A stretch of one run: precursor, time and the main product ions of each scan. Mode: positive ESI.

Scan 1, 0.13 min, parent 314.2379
70.9793 5
84.9621 5
105.0334 53
133.0962 6
149.0602 100
150.0635 13

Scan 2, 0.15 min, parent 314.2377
70.9813 7
95.0492 5
95.0853 5
105.0345 46
133.0983 4
149.0606 100
150.0650 15
194.1295 5
217.0757 4

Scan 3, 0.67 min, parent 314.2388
70.9826 4
81.0713 9
95.0889 3
105.0337 42
107.0880 3
133.1010 5
149.0607 100
150.0626 12

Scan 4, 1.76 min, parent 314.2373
70.9816 3
95.0861 4
105.0346 32
109.1011 4
133.1021 3
149.0603 100
150.0630 11
185.1275 4
210.9243 3

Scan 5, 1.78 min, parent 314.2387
67.0532 4
70.9817 4
105.0337 32
147.1161 4
149.0598 100
150.0625 14
185.1184 5
210.9189 5

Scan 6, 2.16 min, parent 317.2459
105.0334 37
149.0613 100
150.0639 13
296.9131 3

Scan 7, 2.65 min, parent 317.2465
105.0334 25
106.0386 4
149.0606 100
150.0647 13

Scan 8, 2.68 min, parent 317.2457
105.0341 37
149.0608 100
150.0629 12
263.9054 3

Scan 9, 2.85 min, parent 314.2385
95.0863 4
105.0339 56
149.0602 100
150.0637 13
215.0256 4

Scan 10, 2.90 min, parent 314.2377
105.0344 58
111.0819 5
119.0870 5
149.0609 100
150.0645 11

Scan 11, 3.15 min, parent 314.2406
105.0331 40
149.0595 100
150.0641 13
185.1217 5

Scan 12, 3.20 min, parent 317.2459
105.0331 25
106.0374 5
149.0602 100
150.0634 10
235.0898 3

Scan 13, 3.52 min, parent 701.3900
622.0275 4
644.0123 20
701.3931 100

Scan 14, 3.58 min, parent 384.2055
156.1380 19
178.1200 19
183.1498 27
184.1541 6
205.1327 100
331.2141 6
384.2065 13

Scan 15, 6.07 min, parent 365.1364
206.9316 3
243.0562 4
263.1299 3
274.0721 3
279.0935 3
281.1436 6
297.0994 5
299.1507 3
309.1722 5
317.1414 9
318.1455 4
323.1569 4
327.1820 3
335.1536 100
336.1597 22
337.1582 5
339.1467 3
353.1641 96
354.1673 18
355.1688 3
365.1352 9

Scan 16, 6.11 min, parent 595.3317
297.1055 4
301.1754 2
317.1441 15
318.1440 3
323.1622 4
335.1534 79
336.1584 21
337.1516 2
353.0542 2
353.1642 100
354.1674 23
355.1636 3
358.1722 2
539.2657 11
540.2692 3
595.3342 24

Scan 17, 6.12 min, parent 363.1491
297.0981 4
317.1407 6
318.1481 5
323.1516 4
335.1537 92
336.1580 15
353.1032 4
353.1640 100
354.1679 9

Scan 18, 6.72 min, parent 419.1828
146.9834 7
285.1160 3
321.1476 5
419.1841 100

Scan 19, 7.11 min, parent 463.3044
357.1754 5
393.1929 21
403.1781 5
411.2020 3
421.1874 3
463.3037 100

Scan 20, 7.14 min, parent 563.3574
293.1729 44
294.1763 7
295.1783 2
561.3979 100

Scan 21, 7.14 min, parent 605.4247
337.1038 14
338.1073 2
605.4230 100

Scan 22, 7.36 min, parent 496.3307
90.9774 6
226.9529 11
433.2523 12
434.2536 5
493.2766 23
494.2807 24
496.3308 100

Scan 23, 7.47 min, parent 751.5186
751.5187 100

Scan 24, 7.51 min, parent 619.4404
245.9369 2
269.9386 2
287.9478 2
289.9428 4
290.9286 2
291.9420 2
329.9613 2
331.9544 5
333.9503 2
351.9594 5
353.9547 3
373.9660 3
393.9716 13
395.9637 2
413.9766 9
415.9724 9
416.9613 2
455.9883 12
457.9855 4
475.9952 14
477.9901 29
478.9808 2
494.0058 2
540.0063 69
541.0101 6
558.0167 25
559.0206 2
619.4393 100

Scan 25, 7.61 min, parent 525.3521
184.8862 3
525.3514 100

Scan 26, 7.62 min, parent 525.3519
388.2578 2
523.3245 4
525.3531 100

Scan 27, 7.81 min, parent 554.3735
389.2557 3
447.2891 3
554.3743 100

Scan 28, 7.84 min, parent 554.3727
389.2561 2
554.3736 100

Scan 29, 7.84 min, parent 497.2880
90.9758 7
129.9857 6
158.9646 11
184.8873 8
185.0819 7
226.9548 8
435.2758 5
495.2961 9
497.2869 100

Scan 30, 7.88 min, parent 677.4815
184.0736 11
337.0983 5
365.1364 13
674.3894 11
677.4797 100

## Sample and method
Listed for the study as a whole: Mus musculus, Trypanosoma cruzi
MS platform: impact
Preparation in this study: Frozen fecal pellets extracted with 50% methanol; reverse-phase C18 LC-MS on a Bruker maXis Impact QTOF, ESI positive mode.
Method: LC-MS C18 positive ESI, maXis Impact
